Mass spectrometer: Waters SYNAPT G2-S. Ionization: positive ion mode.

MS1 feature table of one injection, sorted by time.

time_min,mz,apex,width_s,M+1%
4.29,408.167,5.0e2,10,44
4.31,191.143,4.0e3,6,14
4.31,407.168,4.0e3,7,17
4.31,485.191,1.8e3,6,32
4.31,271.060,1.3e3,28,-
4.31,423.138,1.1e3,6,23
4.31,209.154,1.1e3,7,-
4.31,367.174,1.1e3,6,-
4.34,394.222,1.2e3,5,-
4.34,301.071,9.8e2,5,-
4.34,149.097,8.6e2,6,-
4.34,107.086,8.3e2,7,-
4.34,476.193,6.5e2,5,-
4.34,130.050,5.9e2,8,-
4.34,109.065,5.7e2,6,-
4.34,135.080,5.4e2,6,-
4.34,231.137,4.3e2,6,-
4.34,254.140,4.1e2,7,-
4.35,308.147,4.3e3,5,-
4.35,167.107,4.0e3,5,11
4.35,237.147,3.7e3,7,15
4.35,207.099,3.4e3,5,-
4.35,137.133,9.0e2,5,-
4.35,249.111,7.1e2,8,-
4.35,179.143,6.9e2,6,-
4.35,286.165,5.0e2,5,-
4.37,268.154,1.1e3,8,21
4.39,240.160,1.2e3,4,-
4.39,379.136,1.1e3,5,-
4.39,280.153,9.5e2,4,23
4.39,286.107,8.6e2,8,-
4.39,151.112,7.6e2,6,-
4.39,290.136,7.2e2,5,-
4.39,258.169,5.5e2,4,-
4.40,299.128,1.3e3,6,25
4.40,294.131,5.9e2,5,-
4.40,250.145,5.3e2,10,-
4.40,193.122,5.1e2,8,-
4.40,195.100,4.6e2,5,-
4.42,135.117,4.3e2,10,-
4.44,275.092,2.1e3,6,-
4.44,259.097,1.1e3,4,-
4.44,451.123,1.1e3,4,-
4.46,497.070,8.6e2,5,-
4.46,475.087,7.3e2,4,-
4.46,321.038,4.6e2,5,-
4.47,264.121,1.0e3,4,-
4.47,279.158,5.2e2,22,-
4.49,277.047,6.9e3,5,15
4.49,439.164,4.7e3,4,20
4.49,239.059,4.0e3,5,10
4.49,325.213,3.5e3,4,18
4.49,223.094,3.3e3,4,17
4.49,165.091,2.3e3,5,19
4.49,299.091,1.3e3,7,18
4.49,720.414,1.2e3,6,73
4.49,227.070,1.2e3,5,-
4.49,245.076,1.2e3,4,-
4.49,454.128,1.1e3,4,-
4.49,455.134,8.2e2,4,-
4.49,119.086,6.1e2,6,-
4.49,147.081,6.0e2,4,-
4.49,152.062,5.9e2,5,-
4.49,156.015,4.8e2,6,-
4.49,269.137,4.5e2,8,-
4.49,237.055,4.1e2,4,-
4.51,412.142,6.1e3,5,25
4.51,322.126,4.8e3,4,15
4.51,364.140,1.7e3,6,20
4.51,279.093,1.1e3,33,-
4.51,458.202,1.1e3,4,-
4.51,372.238,1.0e3,6,22
4.51,199.075,1.0e3,5,-
4.51,236.111,9.1e2,6,-
4.51,396.111,8.4e2,5,-
4.51,188.107,8.2e2,5,-
4.51,247.133,5.9e2,8,-
4.51,338.101,5.7e2,5,-
4.51,173.084,5.1e2,5,-
4.51,147.010,4.8e2,5,-
4.51,137.097,4.6e2,7,-
4.51,315.065,4.5e2,5,-
4.52,265.141,3.2e3,12,21
4.52,390.121,2.1e3,5,-
4.52,304.116,1.4e3,5,-
4.52,299.128,1.0e3,5,-
4.52,197.063,9.7e2,5,-
4.54,123.045,1.2e3,5,-
4.54,163.039,1.0e3,4,-
4.54,362.199,1.0e3,8,28
4.54,395.076,9.6e2,5,-
4.54,826.503,5.4e2,4,-
4.54,121.065,5.3e2,5,-
4.56,345.188,5.7e2,16,-
4.56,107.049,5.6e2,14,-
4.58,353.065,1.1e3,6,-
4.58,293.136,7.1e2,11,-
4.60,232.181,1.9e3,6,-
4.60,334.204,1.6e3,5,-
4.60,267.120,1.4e3,6,-
